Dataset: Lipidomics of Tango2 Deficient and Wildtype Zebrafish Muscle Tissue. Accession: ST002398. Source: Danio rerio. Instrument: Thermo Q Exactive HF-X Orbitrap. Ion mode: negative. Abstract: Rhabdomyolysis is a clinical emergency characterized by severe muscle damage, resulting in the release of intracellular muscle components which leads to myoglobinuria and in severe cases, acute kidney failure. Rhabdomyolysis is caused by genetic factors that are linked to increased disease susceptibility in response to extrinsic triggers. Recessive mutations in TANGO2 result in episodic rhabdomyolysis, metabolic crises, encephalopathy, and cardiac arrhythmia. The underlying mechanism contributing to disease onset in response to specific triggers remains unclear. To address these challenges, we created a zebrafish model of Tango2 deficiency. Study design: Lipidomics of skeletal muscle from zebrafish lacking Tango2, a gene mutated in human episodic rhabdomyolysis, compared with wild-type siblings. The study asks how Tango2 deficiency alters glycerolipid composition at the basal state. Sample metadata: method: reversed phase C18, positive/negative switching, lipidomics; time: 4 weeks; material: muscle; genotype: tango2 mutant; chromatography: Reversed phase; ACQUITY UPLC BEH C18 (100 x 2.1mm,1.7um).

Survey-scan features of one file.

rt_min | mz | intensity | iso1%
4.34 | 481.2029 | 3.5e5 | -
4.34 | 217.8501 | 2.3e5 | -
4.34 | 485.2794 | 1.6e5 | -
4.36 | 261.8925 | 3.4e5 | -
4.36 | 461.0034 | 2.9e5 | -
4.36 | 610.2066 | 2.5e5 | -
4.36 | 861.0562 | 2.5e5 | -
4.38 | 301.6741 | 2.8e5 | -
4.38 | 264.9904 | 2.2e5 | -
4.41 | 488.1868 | 4.0e5 | -
4.41 | 501.0159 | 2.3e5 | -
4.41 | 201.8347 | 2.2e5 | -
4.41 | 266.9866 | 2.1e5 | -
4.41 | 226.9711 | 1.8e5 | -
4.43 | 390.0405 | 4.2e5 | -
4.43 | 440.9971 | 2.6e5 | -
4.46 | 388.0432 | 4.0e5 | -
4.46 | 225.7985 | 2.0e5 | -
4.48 | 381.3380 | 7.5e5 | 27
4.48 | 882.1432 | 3.8e5 | -
4.48 | 880.1458 | 3.6e5 | -
4.48 | 864.5438 | 3.4e5 | -
4.48 | 530.1667 | 2.7e5 | -
4.48 | 437.3641 | 2.6e5 | -
4.48 | 861.6229 | 2.2e5 | -
4.48 | 416.0732 | 2.1e5 | -
4.48 | 539.0321 | 2.0e5 | -
4.50 | 467.0750 | 4.3e5 | -
4.50 | 341.0033 | 3.1e5 | -
4.53 | 474.1041 | 4.6e5 | -
4.53 | 813.0731 | 2.6e5 | -
4.53 | 417.0592 | 1.5e5 | -
4.55 | 332.1133 | 2.2e5 | -
4.55 | 476.1007 | 1.9e5 | -
4.55 | 878.0806 | 1.8e5 | -
4.57 | 450.2994 | 4.0e5 | -
4.57 | 215.8684 | 3.9e5 | -
4.57 | 242.9868 | 1.4e5 | -
4.60 | 474.1928 | 3.0e5 | -
4.60 | 418.0717 | 2.3e5 | -
